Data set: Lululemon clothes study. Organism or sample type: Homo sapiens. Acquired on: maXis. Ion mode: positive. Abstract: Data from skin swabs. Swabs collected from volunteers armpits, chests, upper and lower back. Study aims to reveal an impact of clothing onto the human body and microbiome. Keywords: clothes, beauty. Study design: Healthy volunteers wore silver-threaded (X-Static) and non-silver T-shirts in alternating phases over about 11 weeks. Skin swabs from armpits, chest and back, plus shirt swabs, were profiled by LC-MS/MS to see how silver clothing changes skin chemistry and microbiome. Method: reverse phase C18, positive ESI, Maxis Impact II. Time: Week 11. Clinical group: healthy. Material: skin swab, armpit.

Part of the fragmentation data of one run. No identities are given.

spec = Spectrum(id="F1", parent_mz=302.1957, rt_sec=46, mzs=[95.080, 101.988, 102.062, 102.090, 103.094, 123.116, 127.971, 151.037, 157.084, 167.066, 202.112, 257.027, 283.177, 302.197], intensities=[7, 6, 6, 18, 8, 5, 6, 8, 6, 7, 8, 7, 9, 100])

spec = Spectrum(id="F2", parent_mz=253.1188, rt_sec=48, mzs=[85.105, 93.046, 97.069, 121.040, 133.039, 139.050, 161.071, 175.089, 203.040, 217.053, 235.054, 235.112, 237.141, 253.117], intensities=[8, 7, 8, 4, 4, 20, 7, 5, 5, 5, 5, 5, 7, 100])

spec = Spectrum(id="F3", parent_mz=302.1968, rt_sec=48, mzs=[76.039, 86.097, 102.093, 103.097, 107.053, 123.117, 165.087, 173.093, 177.104, 191.170, 203.116, 284.112, 285.241, 302.196], intensities=[6, 6, 9, 12, 6, 9, 6, 7, 7, 6, 6, 7, 7, 100])

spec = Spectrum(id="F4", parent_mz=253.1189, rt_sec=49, mzs=[117.096, 122.096, 139.050, 177.070, 180.143, 183.104, 189.004, 207.029, 213.928, 217.159, 219.209, 234.178, 251.129, 253.117], intensities=[8, 8, 21, 7, 7, 8, 8, 7, 7, 7, 9, 11, 10, 100])

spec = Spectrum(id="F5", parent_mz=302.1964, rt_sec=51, mzs=[102.091, 128.106, 157.088, 162.069, 167.056, 172.063, 196.996, 197.131, 216.046, 219.074, 223.170, 267.157, 283.013, 302.197], intensities=[15, 9, 9, 8, 9, 8, 7, 10, 7, 8, 8, 7, 7, 100])

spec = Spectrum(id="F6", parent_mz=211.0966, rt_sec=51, mzs=[76.041, 84.962, 101.059, 105.033, 149.061, 149.137, 150.068, 153.100, 163.034, 193.119, 193.139, 195.111, 202.099, 211.094], intensities=[24, 22, 33, 52, 100, 37, 41, 23, 17, 18, 20, 25, 25, 83])

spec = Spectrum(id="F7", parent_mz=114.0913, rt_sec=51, mzs=[85.065, 114.093], intensities=[48, 100])

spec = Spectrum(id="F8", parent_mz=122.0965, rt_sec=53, mzs=[104.068, 105.070, 107.088, 122.093], intensities=[25, 100, 21, 53])

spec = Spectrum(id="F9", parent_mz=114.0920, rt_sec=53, mzs=[95.049, 114.091], intensities=[32, 100])

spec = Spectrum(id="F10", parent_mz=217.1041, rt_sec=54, mzs=[84.056, 101.069, 107.092, 108.090, 141.084, 153.014, 155.070, 163.108, 175.033, 180.112, 183.158, 193.042, 199.095, 217.104], intensities=[20, 14, 20, 15, 16, 19, 23, 15, 27, 18, 13, 14, 16, 100])

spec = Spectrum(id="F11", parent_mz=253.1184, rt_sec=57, mzs=[101.059, 121.030, 139.046, 148.110, 151.113, 166.087, 177.068, 183.091, 192.136, 212.234, 215.023, 221.090, 224.096, 253.120], intensities=[19, 15, 20, 17, 18, 14, 17, 18, 15, 19, 15, 15, 16, 100])

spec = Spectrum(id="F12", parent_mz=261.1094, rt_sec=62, mzs=[129.073, 130.046, 143.085, 147.077, 164.088, 166.118, 170.099, 181.089, 189.048, 209.153, 243.137, 244.126, 245.070, 261.112], intensities=[22, 34, 25, 32, 25, 21, 28, 24, 21, 22, 27, 29, 26, 100])

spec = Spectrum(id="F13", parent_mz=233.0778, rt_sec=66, mzs=[86.097, 101.065, 121.102, 139.079, 155.068, 168.108, 170.120, 181.086, 200.097, 205.040, 215.129, 217.089, 217.130, 233.077], intensities=[9, 11, 15, 13, 11, 13, 9, 10, 14, 12, 17, 9, 15, 100])

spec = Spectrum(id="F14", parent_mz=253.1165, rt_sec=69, mzs=[120.083, 121.038, 139.020, 139.050, 159.089, 161.069, 166.087, 170.063, 175.133, 207.114, 209.184, 235.111, 238.028, 253.118], intensities=[18, 11, 11, 23, 14, 14, 24, 11, 17, 11, 14, 22, 16, 100])

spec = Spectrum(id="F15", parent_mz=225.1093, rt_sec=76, mzs=[95.086, 97.061, 114.093, 115.079, 125.054, 127.113, 135.079, 137.096, 139.106, 151.039, 153.095, 194.077, 209.136, 225.108], intensities=[36, 22, 46, 29, 26, 24, 22, 30, 23, 21, 20, 21, 38, 100])

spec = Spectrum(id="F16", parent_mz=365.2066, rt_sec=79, mzs=[101.059, 118.090, 144.083, 156.082, 159.091, 184.076, 188.071, 189.078, 205.097, 206.100, 259.107, 301.155, 321.133, 337.196], intensities=[14, 17, 20, 17, 22, 15, 89, 23, 100, 28, 15, 15, 21, 16])

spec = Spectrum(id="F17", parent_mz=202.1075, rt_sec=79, mzs=[99.045, 130.068, 141.127, 146.061, 148.069, 159.090, 167.075, 183.099, 184.130, 186.124, 187.093, 188.071, 188.132], intensities=[25, 26, 26, 28, 10, 12, 32, 23, 12, 20, 25, 100, 23])

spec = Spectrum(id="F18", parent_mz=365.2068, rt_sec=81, mzs=[90.978, 98.035, 114.091, 151.094, 183.075, 184.107, 188.071, 189.074, 205.098, 206.104, 218.115, 251.122, 253.147, 314.163], intensities=[9, 11, 13, 8, 11, 11, 100, 21, 82, 18, 9, 9, 13, 13])

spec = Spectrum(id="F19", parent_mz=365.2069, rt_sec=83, mzs=[99.053, 118.062, 132.083, 159.096, 167.073, 174.062, 175.136, 188.071, 189.068, 201.062, 205.098, 206.097, 207.047, 207.101], intensities=[11, 11, 11, 16, 11, 14, 10, 73, 12, 11, 100, 16, 10, 10])

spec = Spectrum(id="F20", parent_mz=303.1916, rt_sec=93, mzs=[102.093, 107.082, 114.055, 114.097, 116.072, 134.105, 143.119, 172.069, 173.091, 243.051, 268.174, 286.178, 301.169, 303.193], intensities=[22, 26, 28, 32, 32, 27, 25, 26, 32, 27, 23, 28, 23, 100])

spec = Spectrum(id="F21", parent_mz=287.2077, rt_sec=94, mzs=[121.038, 130.097, 143.121, 165.023, 182.155, 183.161, 184.176, 189.040, 228.163, 235.085, 235.213, 247.041, 253.150, 287.209], intensities=[22, 15, 19, 27, 16, 20, 22, 22, 15, 23, 15, 17, 17, 100])

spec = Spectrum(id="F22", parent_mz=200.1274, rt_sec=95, mzs=[93.056, 97.083, 123.040, 125.041, 140.041, 145.144, 153.093, 165.082, 167.017, 178.975, 181.054, 181.083, 183.136, 200.129], intensities=[17, 15, 20, 15, 17, 16, 23, 21, 20, 20, 17, 14, 13, 100])

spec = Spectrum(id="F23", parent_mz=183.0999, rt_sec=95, mzs=[90.943, 97.056, 125.068, 131.082, 133.002, 155.073, 159.968, 160.047, 160.970, 165.105, 166.991, 177.980, 183.099], intensities=[6, 6, 5, 5, 8, 5, 16, 3, 3, 5, 7, 10, 100])

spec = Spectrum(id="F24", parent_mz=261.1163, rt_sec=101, mzs=[112.075, 133.106, 139.041, 140.043, 141.103, 146.079, 167.082, 180.005, 225.108, 225.129, 227.129, 242.176, 243.175, 245.061], intensities=[69, 60, 69, 82, 51, 51, 71, 62, 60, 56, 100, 60, 60, 84])

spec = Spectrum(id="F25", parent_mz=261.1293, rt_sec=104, mzs=[95.059, 123.078, 125.097, 128.054, 129.068, 139.067, 145.086, 149.086, 151.005, 159.033, 167.141, 169.087, 254.080, 261.130], intensities=[12, 11, 11, 9, 12, 10, 13, 10, 8, 11, 10, 10, 17, 100])

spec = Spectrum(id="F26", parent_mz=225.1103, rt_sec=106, mzs=[113.057, 114.094, 125.059, 127.067, 141.956, 145.009, 189.130, 192.110, 207.087, 208.991, 209.152, 210.000, 217.045, 225.110], intensities=[20, 30, 28, 24, 17, 18, 22, 35, 23, 30, 24, 22, 17, 100])

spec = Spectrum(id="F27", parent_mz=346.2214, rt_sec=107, mzs=[103.091, 113.063, 130.111, 145.049, 158.093, 164.073, 165.087, 173.141, 183.098, 233.076, 234.108, 311.214, 317.042, 346.219], intensities=[16, 13, 14, 18, 14, 14, 18, 13, 14, 14, 16, 13, 14, 100])

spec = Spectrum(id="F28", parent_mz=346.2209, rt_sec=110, mzs=[85.041, 102.093, 122.081, 126.973, 161.009, 173.136, 184.100, 213.042, 225.123, 237.065, 258.121, 301.114, 321.162, 334.040], intensities=[75, 100, 67, 62, 67, 69, 62, 60, 65, 62, 62, 62, 62, 67])

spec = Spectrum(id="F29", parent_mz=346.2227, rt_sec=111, mzs=[102.093, 128.111, 137.092, 149.057, 157.089, 165.080, 167.064, 172.063, 175.122, 200.101, 203.067, 203.101, 215.140, 346.223], intensities=[29, 11, 11, 14, 10, 13, 11, 16, 23, 12, 11, 14, 12, 100])

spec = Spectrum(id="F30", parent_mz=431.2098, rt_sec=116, mzs=[101.063, 111.083, 129.068, 130.049, 201.057, 219.068, 221.092, 233.079, 239.135, 245.047, 257.151, 258.155, 260.161, 275.164], intensities=[17, 17, 26, 35, 29, 19, 17, 18, 19, 18, 100, 41, 19, 58])

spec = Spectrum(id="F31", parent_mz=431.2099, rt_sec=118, mzs=[98.998, 111.082, 147.076, 183.048, 201.055, 233.079, 239.139, 257.152, 258.153, 275.164, 329.112, 373.104, 396.241, 415.112], intensities=[24, 23, 30, 55, 37, 24, 37, 100, 45, 44, 32, 28, 23, 32])

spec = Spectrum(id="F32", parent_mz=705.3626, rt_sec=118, mzs=[130.049, 209.029, 240.124, 257.150, 275.161, 276.162, 371.125, 415.114, 423.168, 432.251, 459.178, 501.192, 587.260, 588.262], intensities=[17, 14, 13, 52, 100, 20, 16, 16, 15, 14, 15, 24, 78, 33])

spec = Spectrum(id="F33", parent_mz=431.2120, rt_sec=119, mzs=[111.080, 129.065, 130.050, 173.054, 219.067, 221.043, 233.078, 257.148, 258.151, 275.160, 310.107, 329.108, 371.120, 373.103], intensities=[24, 12, 16, 10, 13, 13, 11, 100, 17, 68, 18, 11, 18, 23])

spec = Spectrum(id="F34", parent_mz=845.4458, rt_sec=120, mzs=[111.078, 257.149, 258.151, 275.160, 276.164, 279.130, 297.143, 298.146, 312.190, 329.112, 501.183, 571.298, 587.261, 588.256], intensities=[7, 21, 7, 29, 7, 9, 100, 24, 10, 7, 11, 14, 36, 9])

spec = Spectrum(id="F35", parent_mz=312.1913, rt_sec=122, mzs=[99.067, 110.071, 119.064, 186.111, 220.155, 221.161, 222.175, 248.176, 266.190, 267.194, 293.123, 294.177, 305.123, 312.194], intensities=[8, 7, 7, 9, 8, 15, 8, 30, 24, 9, 7, 9, 9, 100])

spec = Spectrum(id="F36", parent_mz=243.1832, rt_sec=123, mzs=[84.081, 86.099, 102.092, 102.131, 103.095, 114.093, 115.114, 123.117, 128.106, 132.029, 177.084, 200.120, 209.145, 243.184], intensities=[2, 3, 39, 2, 6, 2, 2, 16, 7, 4, 2, 2, 2, 100])

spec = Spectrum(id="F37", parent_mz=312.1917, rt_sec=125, mzs=[95.065, 125.090, 149.065, 159.081, 166.097, 221.167, 248.182, 251.175, 254.051, 263.075, 266.184, 268.059, 294.182, 312.193], intensities=[12, 11, 16, 12, 12, 13, 15, 11, 13, 11, 22, 11, 20, 100])

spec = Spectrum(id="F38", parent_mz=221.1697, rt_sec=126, mzs=[98.070, 102.092, 113.984, 123.117, 128.106, 134.006, 139.076, 147.081, 159.109, 167.071, 203.041, 203.100, 203.126, 221.168], intensities=[31, 77, 24, 33, 25, 26, 39, 31, 26, 46, 25, 24, 23, 100])

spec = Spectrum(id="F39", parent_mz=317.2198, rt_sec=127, mzs=[127.089, 132.104, 141.051, 165.067, 172.107, 189.136, 200.101, 215.103, 236.060, 263.081, 282.172, 299.205, 300.186, 317.219], intensities=[17, 16, 14, 15, 22, 18, 16, 16, 14, 15, 19, 22, 14, 100])

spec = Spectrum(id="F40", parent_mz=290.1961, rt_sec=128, mzs=[87.079, 88.042, 129.102, 132.067, 139.039, 145.048, 175.114, 178.050, 178.072, 182.159, 215.116, 246.152, 261.130, 290.198], intensities=[37, 27, 27, 27, 50, 27, 34, 28, 75, 27, 28, 27, 27, 100])

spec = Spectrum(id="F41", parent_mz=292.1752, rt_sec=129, mzs=[87.047, 88.031, 104.069, 132.066, 157.058, 160.060, 162.020, 178.071, 179.048, 200.128, 212.128, 227.141, 273.068, 292.174], intensities=[16, 14, 14, 35, 16, 33, 18, 80, 15, 23, 26, 15, 14, 100])

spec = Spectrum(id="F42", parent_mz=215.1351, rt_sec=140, mzs=[91.052, 109.104, 127.042, 135.078, 141.054, 151.064, 154.120, 155.111, 163.080, 172.144, 181.094, 183.096, 197.127, 215.138], intensities=[14, 19, 17, 13, 16, 15, 12, 21, 15, 14, 16, 14, 15, 100])

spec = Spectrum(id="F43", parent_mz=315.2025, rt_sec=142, mzs=[102.091, 114.104, 141.086, 145.058, 149.059, 154.100, 175.122, 187.106, 193.142, 237.167, 253.192, 281.154, 288.071, 315.204], intensities=[19, 16, 30, 16, 73, 16, 22, 15, 26, 20, 16, 19, 16, 100])

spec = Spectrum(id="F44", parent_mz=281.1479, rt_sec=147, mzs=[139.047, 161.095, 165.064, 165.090, 176.067, 181.089, 183.106, 187.147, 213.041, 218.167, 230.041, 263.129, 265.139, 281.145], intensities=[20, 21, 12, 15, 19, 12, 13, 16, 14, 12, 12, 12, 13, 100])

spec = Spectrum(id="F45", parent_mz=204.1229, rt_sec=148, mzs=[106.052, 109.101, 123.085, 139.055, 143.069, 151.140, 169.090, 183.075, 187.101, 188.105, 189.031, 189.122, 201.084, 204.126], intensities=[95, 59, 65, 86, 46, 81, 62, 84, 95, 100, 89, 86, 81, 76])

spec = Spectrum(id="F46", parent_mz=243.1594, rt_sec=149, mzs=[121.104, 123.047, 137.098, 143.098, 161.131, 168.110, 177.091, 179.103, 180.106, 207.139, 208.128, 211.055, 225.145, 243.156], intensities=[42, 47, 42, 72, 69, 45, 47, 51, 42, 86, 44, 51, 100, 56])

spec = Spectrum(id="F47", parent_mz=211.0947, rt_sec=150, mzs=[101.059, 105.034, 109.063, 112.017, 119.085, 123.091, 149.061, 150.062, 153.095, 166.053, 167.125, 175.108, 193.083, 201.061], intensities=[25, 61, 27, 25, 28, 25, 100, 25, 23, 22, 22, 27, 22, 36])

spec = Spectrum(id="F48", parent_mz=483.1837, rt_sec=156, mzs=[137.062, 139.057, 184.073, 202.109, 204.120, 215.139, 237.098, 247.103, 281.135, 283.089, 283.148, 315.121, 325.131, 483.183], intensities=[18, 12, 13, 13, 14, 13, 17, 15, 26, 19, 14, 24, 18, 100])

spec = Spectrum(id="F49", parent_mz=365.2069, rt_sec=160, mzs=[86.093, 174.009, 203.100, 207.105, 234.124, 235.127, 243.155, 279.124, 296.116, 347.191, 349.140, 363.198, 363.242, 365.203], intensities=[7, 8, 7, 8, 100, 16, 8, 9, 8, 12, 14, 9, 9, 11])

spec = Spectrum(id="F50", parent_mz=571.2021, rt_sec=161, mzs=[156.074, 167.069, 181.050, 182.053, 199.060, 219.100, 229.105, 239.086, 283.081, 319.116, 325.166, 343.103, 344.100, 345.107], intensities=[6, 14, 100, 11, 11, 14, 6, 12, 9, 9, 7, 22, 7, 7])

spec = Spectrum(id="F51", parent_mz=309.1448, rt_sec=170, mzs=[121.043, 139.050, 151.079, 171.147, 181.054, 182.087, 194.122, 241.071, 252.188, 291.136, 291.169, 304.131, 307.154, 309.146], intensities=[13, 18, 15, 13, 12, 16, 13, 14, 12, 18, 23, 13, 27, 100])

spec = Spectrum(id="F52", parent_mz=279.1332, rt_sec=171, mzs=[112.075, 158.096, 165.090, 169.059, 188.047, 199.094, 220.083, 233.114, 237.094, 246.128, 258.086, 261.127, 263.131, 279.136], intensities=[11, 9, 9, 11, 9, 10, 11, 19, 12, 12, 20, 25, 21, 100])

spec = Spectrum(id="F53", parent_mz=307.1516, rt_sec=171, mzs=[110.070, 139.051, 153.027, 202.131, 213.170, 245.114, 245.157, 246.106, 249.101, 252.166, 253.183, 293.174, 305.136, 307.153], intensities=[24, 20, 19, 23, 19, 22, 19, 21, 17, 17, 19, 25, 24, 100])

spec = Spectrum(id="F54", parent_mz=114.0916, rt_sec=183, mzs=[114.092, 114.116], intensities=[100, 11])

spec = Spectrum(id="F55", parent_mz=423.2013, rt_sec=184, mzs=[137.059, 167.071, 175.091, 189.092, 191.071, 205.092, 209.180, 218.088, 247.094, 251.130, 273.141, 347.146, 405.191, 423.195], intensities=[29, 100, 30, 28, 28, 28, 29, 30, 29, 43, 31, 29, 38, 82])

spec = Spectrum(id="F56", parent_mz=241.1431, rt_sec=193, mzs=[95.050, 111.079, 141.089, 145.100, 156.141, 164.081, 179.103, 180.138, 182.149, 183.145, 188.091, 195.131, 197.111, 220.083], intensities=[100, 82, 62, 78, 70, 70, 92, 67, 78, 88, 70, 65, 80, 70])

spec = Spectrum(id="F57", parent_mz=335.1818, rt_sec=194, mzs=[135.080, 149.098, 153.125, 159.117, 181.086, 197.134, 203.106, 205.157, 207.142, 258.086, 261.112, 317.259, 333.251, 335.185], intensities=[19, 19, 17, 17, 19, 19, 19, 20, 25, 19, 22, 21, 20, 100])

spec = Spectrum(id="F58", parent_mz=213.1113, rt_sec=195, mzs=[95.049, 95.075, 97.067, 106.037, 111.086, 131.085, 149.060, 149.100, 150.063, 152.072, 169.083, 177.091, 178.092, 195.103], intensities=[45, 48, 43, 80, 48, 43, 65, 45, 100, 67, 43, 49, 46, 91])

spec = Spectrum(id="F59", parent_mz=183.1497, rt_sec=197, mzs=[91.058, 99.041, 108.078, 109.101, 121.061, 125.061, 127.110, 151.079, 153.049, 156.138, 159.979, 160.968, 165.093, 167.102], intensities=[61, 77, 43, 50, 100, 41, 61, 52, 57, 91, 41, 43, 77, 45])

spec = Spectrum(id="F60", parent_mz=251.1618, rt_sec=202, mzs=[105.068, 117.090, 138.136, 147.086, 174.099, 175.114, 179.087, 190.090, 206.987, 229.093, 234.145, 234.228, 235.100, 251.162], intensities=[12, 10, 13, 10, 10, 12, 9, 9, 9, 9, 11, 12, 10, 100])

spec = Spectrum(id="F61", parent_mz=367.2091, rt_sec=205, mzs=[82.917, 124.085, 153.092, 180.968, 183.099, 238.124, 251.125, 291.158, 293.132, 294.142, 296.168, 309.164, 365.196, 367.208], intensities=[9, 10, 10, 8, 13, 8, 35, 11, 12, 9, 9, 11, 26, 100])

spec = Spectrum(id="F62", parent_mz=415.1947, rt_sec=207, mzs=[139.081, 163.115, 171.119, 178.126, 189.092, 209.118, 224.153, 267.136, 295.229, 359.258, 377.267, 396.212, 413.230, 415.191], intensities=[22, 19, 29, 18, 31, 26, 18, 24, 22, 31, 28, 20, 28, 100])

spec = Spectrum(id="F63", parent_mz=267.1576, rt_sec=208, mzs=[110.106, 136.093, 159.084, 166.097, 176.078, 180.069, 189.138, 213.111, 217.098, 219.130, 231.140, 249.144, 251.111, 267.155], intensities=[28, 23, 27, 26, 23, 29, 21, 27, 33, 21, 22, 30, 27, 100])

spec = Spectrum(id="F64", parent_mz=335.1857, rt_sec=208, mzs=[109.096, 167.032, 167.112, 183.107, 203.103, 214.106, 222.077, 239.133, 247.133, 295.127, 299.136, 306.096, 333.227, 335.184], intensities=[18, 19, 18, 18, 18, 18, 20, 17, 19, 17, 16, 17, 19, 100])

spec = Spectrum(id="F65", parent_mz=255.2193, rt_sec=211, mzs=[95.047, 98.099, 123.117, 135.078, 139.112, 143.114, 157.086, 161.095, 165.093, 167.071, 219.101, 228.121, 237.145, 255.221], intensities=[24, 21, 37, 20, 21, 19, 21, 23, 26, 22, 22, 29, 29, 100])

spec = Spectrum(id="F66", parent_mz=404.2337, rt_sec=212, mzs=[131.097, 175.094, 199.057, 205.083, 222.139, 237.136, 284.214, 293.079, 301.111, 361.185, 367.203, 367.248, 369.224, 404.236], intensities=[34, 24, 23, 23, 23, 23, 23, 25, 25, 33, 38, 27, 25, 100])

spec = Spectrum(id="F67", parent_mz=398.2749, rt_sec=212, mzs=[103.077, 159.099, 179.146, 183.101, 222.184, 223.099, 225.111, 229.124, 314.138, 332.121, 365.230, 379.251, 381.251, 398.279], intensities=[38, 28, 27, 29, 29, 27, 31, 28, 30, 28, 29, 53, 37, 100])

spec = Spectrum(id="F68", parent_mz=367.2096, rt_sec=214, mzs=[139.053, 141.023, 190.085, 220.152, 233.102, 239.127, 241.105, 252.103, 261.140, 263.136, 349.203, 351.223, 365.198, 367.212], intensities=[16, 14, 15, 14, 14, 15, 23, 15, 16, 16, 18, 18, 27, 100])

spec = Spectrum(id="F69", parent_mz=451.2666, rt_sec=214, mzs=[184.070, 209.165, 233.084, 247.081, 265.097, 267.040, 270.219, 383.175, 415.217, 433.265, 435.273, 449.217, 449.249, 451.267], intensities=[18, 22, 16, 15, 19, 16, 15, 15, 23, 17, 26, 29, 52, 100])

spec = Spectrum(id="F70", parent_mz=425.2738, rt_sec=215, mzs=[85.067, 89.053, 103.077, 129.093, 147.101, 173.115, 177.113, 224.129, 339.144, 349.189, 363.219, 391.237, 423.196, 423.233], intensities=[29, 26, 100, 40, 88, 43, 31, 26, 32, 25, 24, 24, 29, 30])

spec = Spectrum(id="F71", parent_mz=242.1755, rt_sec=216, mzs=[95.043, 109.101, 119.090, 123.074, 135.082, 135.119, 139.111, 152.040, 155.075, 200.168, 207.107, 207.133, 225.177, 242.176], intensities=[19, 15, 14, 12, 13, 11, 14, 16, 13, 11, 16, 11, 12, 100])

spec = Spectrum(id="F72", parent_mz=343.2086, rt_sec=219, mzs=[107.088, 113.062, 121.103, 139.041, 155.123, 163.075, 165.055, 253.145, 269.167, 293.208, 306.215, 309.206, 325.217, 341.165], intensities=[38, 38, 37, 38, 39, 100, 38, 38, 38, 52, 53, 99, 41, 63])

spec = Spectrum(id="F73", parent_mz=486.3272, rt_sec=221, mzs=[103.077, 129.093, 133.085, 147.103, 173.119, 205.146, 263.127, 340.258, 363.106, 408.677, 467.274, 468.290, 484.248, 486.328], intensities=[9, 5, 5, 12, 6, 5, 5, 5, 5, 5, 6, 5, 5, 100])

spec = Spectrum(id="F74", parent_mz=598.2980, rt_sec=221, mzs=[167.068, 184.074, 185.079, 207.067, 244.131, 251.127, 347.101, 387.214, 467.297, 595.314, 595.344, 596.270, 596.359, 598.297], intensities=[18, 100, 15, 7, 7, 8, 7, 8, 7, 7, 17, 7, 8, 62])

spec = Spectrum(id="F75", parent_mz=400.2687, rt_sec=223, mzs=[99.080, 163.149, 167.102, 168.072, 197.156, 207.104, 212.127, 226.020, 260.093, 310.145, 367.217, 398.177, 398.298, 400.272], intensities=[4, 3, 3, 3, 4, 3, 4, 3, 3, 3, 3, 3, 3, 100])

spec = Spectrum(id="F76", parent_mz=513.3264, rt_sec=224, mzs=[85.066, 103.075, 129.092, 133.086, 147.100, 156.074, 173.118, 175.122, 219.068, 291.203, 477.325, 496.249, 511.286, 511.326], intensities=[32, 100, 46, 28, 76, 20, 25, 23, 23, 28, 21, 20, 39, 47])

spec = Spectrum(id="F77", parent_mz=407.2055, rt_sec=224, mzs=[95.077, 99.047, 128.106, 197.111, 225.151, 271.094, 275.192, 306.215, 328.174, 374.187, 389.280, 391.194, 405.303, 407.204], intensities=[23, 26, 30, 23, 25, 26, 24, 24, 26, 25, 24, 26, 32, 100])

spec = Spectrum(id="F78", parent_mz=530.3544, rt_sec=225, mzs=[103.077, 147.080, 147.104, 151.109, 177.111, 183.102, 188.088, 199.113, 249.174, 320.135, 509.759, 512.348, 513.323, 530.354], intensities=[23, 11, 16, 10, 12, 19, 13, 11, 11, 11, 11, 11, 18, 100])

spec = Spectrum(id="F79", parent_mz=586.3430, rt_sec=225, mzs=[123.016, 155.071, 161.090, 184.075, 197.126, 217.106, 257.111, 261.133, 270.161, 357.177, 568.276, 569.327, 571.330, 586.343], intensities=[16, 28, 19, 16, 17, 32, 16, 53, 16, 18, 17, 46, 17, 100])

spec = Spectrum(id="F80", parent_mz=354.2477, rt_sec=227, mzs=[97.061, 103.076, 104.080, 115.043, 117.090, 147.102, 173.128, 191.127, 211.137, 253.162, 255.210, 319.225, 352.217, 354.249], intensities=[16, 58, 19, 13, 25, 51, 14, 17, 20, 16, 56, 15, 47, 100])

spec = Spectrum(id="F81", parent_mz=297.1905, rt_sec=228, mzs=[93.066, 111.077, 125.094, 139.069, 147.082, 178.004, 180.077, 197.059, 199.078, 213.149, 261.116, 279.136, 281.163, 297.189], intensities=[56, 50, 53, 47, 46, 46, 53, 49, 53, 46, 56, 61, 44, 100])

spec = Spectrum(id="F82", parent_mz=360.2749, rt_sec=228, mzs=[88.072, 93.073, 109.103, 123.080, 155.093, 164.024, 167.070, 167.107, 221.157, 333.134, 344.231, 351.701, 358.260, 360.277], intensities=[58, 64, 64, 64, 64, 62, 70, 100, 75, 74, 83, 75, 89, 87])

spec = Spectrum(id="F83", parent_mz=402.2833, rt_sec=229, mzs=[93.070, 203.066, 214.127, 226.182, 231.123, 249.086, 296.107, 307.095, 342.700, 369.223, 383.148, 385.233, 386.243, 402.285], intensities=[11, 12, 11, 16, 14, 11, 12, 12, 12, 13, 12, 22, 16, 100])

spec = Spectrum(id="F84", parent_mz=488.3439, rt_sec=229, mzs=[102.055, 127.079, 159.079, 166.064, 167.053, 175.136, 217.098, 223.143, 243.156, 435.279, 453.237, 469.081, 471.294, 488.343], intensities=[28, 25, 26, 25, 26, 26, 25, 26, 26, 24, 40, 25, 25, 100])

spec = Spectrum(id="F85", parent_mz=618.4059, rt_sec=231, mzs=[87.045, 89.060, 119.051, 173.121, 217.166, 223.127, 269.196, 335.182, 337.175, 349.203, 353.127, 365.143, 460.183, 618.408], intensities=[10, 9, 9, 9, 10, 9, 10, 19, 10, 9, 11, 10, 9, 100])

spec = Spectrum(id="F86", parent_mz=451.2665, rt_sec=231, mzs=[99.046, 139.119, 151.114, 169.122, 221.117, 225.156, 234.085, 245.139, 283.114, 378.187, 415.250, 433.254, 449.252, 451.270], intensities=[14, 15, 16, 14, 14, 15, 14, 32, 14, 14, 15, 24, 34, 100])

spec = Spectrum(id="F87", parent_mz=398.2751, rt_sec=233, mzs=[99.045, 103.076, 125.104, 147.086, 155.103, 175.117, 183.102, 223.131, 232.063, 235.131, 237.139, 283.147, 378.130, 398.278], intensities=[33, 38, 20, 20, 20, 24, 22, 20, 21, 22, 30, 20, 26, 100])

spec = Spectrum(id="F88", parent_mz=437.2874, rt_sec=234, mzs=[177.102, 189.128, 211.133, 227.123, 275.147, 277.184, 285.152, 313.239, 401.233, 408.093, 416.171, 419.258, 435.240, 437.291], intensities=[20, 16, 16, 26, 33, 16, 16, 18, 16, 16, 18, 24, 79, 100])

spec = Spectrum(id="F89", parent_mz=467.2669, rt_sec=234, mzs=[95.084, 168.100, 173.155, 193.122, 195.125, 223.075, 233.065, 245.137, 251.129, 307.153, 351.172, 352.177, 465.241, 467.270], intensities=[18, 17, 20, 18, 17, 18, 20, 35, 36, 19, 17, 18, 50, 100])

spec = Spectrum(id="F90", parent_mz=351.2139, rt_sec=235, mzs=[147.082, 161.130, 182.130, 191.129, 255.221, 266.179, 275.165, 281.167, 293.178, 294.185, 299.123, 313.658, 349.212, 351.217], intensities=[19, 17, 20, 18, 21, 24, 21, 21, 21, 18, 17, 22, 26, 100])

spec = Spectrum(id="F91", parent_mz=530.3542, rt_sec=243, mzs=[103.077, 147.103, 161.100, 183.147, 191.160, 223.125, 261.110, 283.165, 299.191, 327.210, 440.213, 441.300, 477.315, 530.353], intensities=[33, 18, 15, 12, 13, 12, 14, 14, 12, 14, 15, 13, 16, 100])
